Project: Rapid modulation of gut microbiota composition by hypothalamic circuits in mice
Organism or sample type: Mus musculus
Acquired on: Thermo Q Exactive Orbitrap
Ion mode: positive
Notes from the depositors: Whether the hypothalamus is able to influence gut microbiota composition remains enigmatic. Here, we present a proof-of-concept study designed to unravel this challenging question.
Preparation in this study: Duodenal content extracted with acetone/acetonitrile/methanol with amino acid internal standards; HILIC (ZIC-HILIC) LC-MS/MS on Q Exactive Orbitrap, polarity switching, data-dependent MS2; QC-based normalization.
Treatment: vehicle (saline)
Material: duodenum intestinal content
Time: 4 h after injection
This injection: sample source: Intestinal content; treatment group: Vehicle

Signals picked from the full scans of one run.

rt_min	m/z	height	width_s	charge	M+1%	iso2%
3.94	102.066	9.0e5	39	-	-	-
3.94	349.248	2.7e5	16	-	-	-
3.94	372.347	2.5e5	20	-	-	-
3.94	83.080	1.7e5	30	-	-	-
3.94	326.207	1.6e5	16	-	-	-
3.94	403.164	1.4e5	16	-	-	-
3.94	182.154	1.0e5	10	-	-	-
3.94	645.465	1.0e5	16	2	65	-
3.94	440.250	8.6e4	20	-	-	-
3.94	316.150	4.6e4	16	-	-	-
3.94	350.138	4.2e4	23	-	-	-
3.94	329.243	3.7e4	16	-	-	-
3.94	550.340	3.4e4	20	-	-	-
3.94	105.074	3.1e4	39	-	-	-
3.94	222.135	2.9e4	36	-	-	-
3.94	112.087	2.8e4	23	-	-	-
4.00	464.282	8.0e5	59	1	32	4
4.00	155.154	2.9e5	13	-	-	-
4.00	562.319	1.1e5	16	-	-	-
4.00	211.108	8.8e4	13	-	-	-
4.00	236.201	8.8e4	13	-	-	-
4.00	218.165	6.4e4	26	-	-	-
4.00	83.051	5.2e4	39	-	-	-
4.00	129.331	4.8e4	36	-	-	-
4.05	226.123	1.2e6	10	-	-	-
4.05	122.096	1.1e6	16	1	9	-
4.05	482.293	7.3e5	49	1	28	-
4.05	227.139	4.1e5	26	1	16	-
4.05	222.185	2.8e5	23	-	-	-
4.05	545.293	2.2e5	16	1	30	-
4.05	186.222	2.2e5	26	-	-	-
4.05	414.234	1.6e5	16	-	-	-
4.05	580.243	1.5e5	16	1	33	-
4.05	232.081	8.1e4	13	-	-	-
4.05	213.122	5.2e4	20	-	-	-
4.05	86.024	4.0e4	62	-	-	-
4.05	157.097	3.5e4	29	-	-	-
4.05	179.154	2.9e4	16	-	-	-
4.11	173.132	4.0e5	10	-	-	-
4.21	188.201	1.2e6	13	-	-	-
4.21	444.383	8.7e5	13	1	37	-
4.21	104.053	2.6e5	13	-	-	-
4.21	240.196	2.2e5	13	-	-	-
4.21	387.187	9.1e4	16	-	-	-
4.21	254.211	8.3e4	16	-	-	-
4.21	229.118	7.9e4	16	-	-	-
4.21	517.289	6.6e4	26	-	-	-
4.21	83.066	6.5e4	56	-	-	-
4.21	601.320	5.3e4	16	-	-	-
4.21	162.128	5.3e4	13	-	-	-
4.21	329.181	3.9e4	16	-	-	-
4.21	187.225	3.6e4	23	-	-	-
4.21	166.097	3.5e4	56	-	-	-
4.21	170.096	3.5e4	52	-	-	-
4.21	209.165	3.4e4	16	-	-	-
4.27	178.134	1.2e6	10	-	-	-
4.27	100.076	8.5e5	26	-	-	-
4.27	84.057	5.6e5	23	-	-	-
4.27	60.045	4.0e5	30	-	-	-
4.27	442.368	2.2e5	13	1	34	-
4.27	496.327	2.1e5	16	1	25	-
4.27	83.057	2.0e5	13	-	-	-
4.27	226.144	1.8e5	16	-	-	-
4.27	139.050	1.6e5	13	-	-	-
4.27	375.187	1.6e5	16	-	-	-
4.27	513.353	1.3e5	13	-	-	-
4.27	195.149	1.2e5	20	-	-	-
4.27	229.133	1.2e5	13	-	-	-
4.27	601.355	9.3e4	13	-	-	-
4.27	503.316	9.1e4	20	-	-	-
4.27	661.318	8.8e4	20	1	28	-
4.27	531.342	8.1e4	13	-	-	-
4.27	188.128	7.8e4	13	-	-	-
4.27	788.542	6.6e4	20	-	-	-
4.27	247.129	5.8e4	13	-	-	-
4.27	148.049	4.7e4	20	-	-	-
4.27	158.117	4.6e4	56	-	-	-
4.27	83.050	4.4e4	29	-	-	-
4.27	172.206	3.7e4	13	-	-	-
4.27	184.133	3.4e4	49	-	-	-
4.27	400.320	3.3e4	39	-	-	-
4.32	320.160	2.7e5	16	-	-	-
4.32	261.108	7.5e4	13	-	-	-
4.32	417.234	7.3e4	16	-	-	-
4.32	440.352	5.6e4	13	-	-	-
4.32	132.826	4.1e4	13	-	-	-
4.32	167.118	2.9e4	29	-	-	-
4.32	128.143	2.8e4	29	-	-	-
4.38	496.272	4.4e5	23	1	29	-
4.38	781.379	4.3e5	13	1	31	-
4.38	196.170	3.7e5	16	-	-	-
4.38	150.128	3.6e5	16	-	-	-
4.38	269.101	3.0e5	16	-	-	-
4.38	430.368	2.9e5	20	1	34	-
4.38	767.400	2.9e5	16	1	46	-
4.38	514.283	2.6e5	23	1	27	-
4.38	324.289	9.9e4	20	-	-	-
4.38	67.025	6.9e4	13	-	-	-
4.38	428.351	6.4e4	29	-	-	-
4.38	95.057	4.6e4	23	-	-	-
4.38	188.092	3.3e4	23	-	-	-
4.43	84.081	1.5e6	13	-	-	-
4.43	446.399	4.9e5	13	1	32	-
4.43	534.308	3.6e5	13	-	-	-
4.43	372.346	2.6e5	13	1	31	-
4.43	83.041	1.8e5	36	-	-	-
4.43	516.318	1.7e5	46	-	-	-
4.43	168.138	1.7e5	16	-	-	-
4.43	681.494	1.3e5	23	2	56	-
4.43	312.130	1.0e5	13	-	-	-
4.43	427.255	9.1e4	20	-	-	-
4.43	180.088	4.1e4	16	-	-	-
4.49	650.321	1.7e6	19	1	37	-
4.49	122.096	9.6e5	36	-	-	-
4.49	137.004	8.1e5	19	-	-	-
4.49	182.154	6.5e5	16	-	-	-
4.49	373.208	4.2e5	23	1	13	-
4.49	513.300	2.4e5	13	-	-	-
4.49	342.300	2.0e5	49	-	-	-
4.49	290.134	1.2e5	26	-	-	-
4.49	432.280	1.1e5	114	-	-	-
4.49	190.134	9.7e4	16	-	-	-
4.49	121.039	6.3e4	19	-	-	-
4.49	125.107	6.3e4	29	-	-	-
4.49	107.060	4.6e4	52	-	-	-
4.54	137.039	1.7e6	13	-	-	-
4.54	137.089	1.1e6	19	-	-	-
4.54	100.076	1.1e6	13	-	-	-
4.54	137.054	5.8e5	16	-	-	-
4.54	110.035	4.4e5	16	-	-	-
4.54	119.035	3.8e5	13	-	-	-
4.54	634.327	3.0e5	13	-	-	-
4.54	404.142	2.7e5	13	-	-	-
4.54	136.038	1.7e5	13	-	-	-
4.54	160.062	9.6e4	16	-	-	-
4.54	119.033	7.4e4	16	-	-	-
4.54	135.066	6.9e4	13	-	-	-
4.54	60.043	5.6e4	16	-	-	-
4.54	120.102	4.9e4	62	-	-	-
4.59	274.081	9.2e5	13	-	-	-
4.59	480.354	7.9e5	13	-	-	-
4.59	154.072	7.1e5	16	-	-	-
4.59	885.571	6.8e5	16	1	48	-
4.59	272.160	6.2e5	16	-	-	-
4.59	160.133	4.4e5	26	-	-	-
4.59	67.042	3.1e5	32	-	-	-
4.59	883.554	2.7e5	13	-	-	-
4.59	159.028	2.3e5	13	-	-	-
4.59	300.289	2.3e5	26	1	20	-
4.59	83.057	2.3e5	36	-	-	-
4.59	692.368	2.1e5	13	-	-	-
4.59	401.239	1.8e5	23	-	-	-
4.59	197.078	1.2e5	16	-	-	-
4.59	184.097	9.9e4	19	-	-	-
4.59	155.081	9.7e4	29	-	-	-
4.59	149.042	9.6e4	23	-	-	-
4.59	667.479	9.1e4	13	-	-	-
4.59	145.109	7.6e4	26	-	-	-
4.59	502.269	7.6e4	16	-	-	-
4.59	470.260	6.8e4	19	-	-	-
4.59	208.119	6.3e4	39	-	-	-
4.59	182.103	6.2e4	13	-	-	-
4.59	868.457	5.7e4	16	-	-	-
4.59	345.176	4.8e4	23	-	-	-
4.59	238.143	4.2e4	49	-	-	-
4.59	86.071	3.5e4	39	-	-	-
4.65	387.223	5.0e5	16	1	19	-
4.65	652.338	4.5e5	16	1	36	-
4.65	792.574	2.3e5	26	1	65	-
4.65	250.104	2.2e5	16	-	-	-
4.65	145.134	1.5e5	62	-	-	-
4.65	330.299	1.4e5	16	-	-	-
4.65	79.990	1.3e5	62	-	-	-
4.65	129.102	8.3e4	206	-	-	-
4.65	92.037	4.9e4	39	-	-	-
4.65	89.071	4.8e4	101	-	-	-
4.65	110.054	4.2e4	82	-	-	-
4.70	766.559	1.6e6	16	1	40	10
4.70	79.029	4.8e5	82	-	-	-
4.70	764.543	4.5e5	19	1	44	-
4.70	86.060	4.1e5	68	-	-	-
4.70	83.081	2.3e5	42	-	-	-
4.70	794.589	1.7e5	23	1	38	-
4.70	397.244	1.7e5	16	-	-	-
4.70	488.270	1.1e5	16	-	-	-
4.70	432.208	1.0e5	13	-	-	-
4.70	386.362	7.2e4	23	-	-	-
4.70	780.575	6.9e4	16	-	-	-
4.70	513.267	6.7e4	20	-	-	-
4.70	749.531	5.7e4	32	-	-	-
4.70	356.315	5.4e4	36	-	-	-
4.70	557.330	5.0e4	42	-	-	-
4.70	108.081	4.8e4	62	-	-	-
4.75	369.213	4.3e5	23	1	16	-
4.75	343.197	1.2e5	39	-	-	-
4.75	141.113	1.1e5	49	-	-	-
4.75	259.201	9.7e4	29	-	-	-
4.75	267.097	7.8e4	13	-	-	-
4.75	276.101	6.0e4	16	-	-	-
4.75	331.095	5.5e4	26	-	-	-
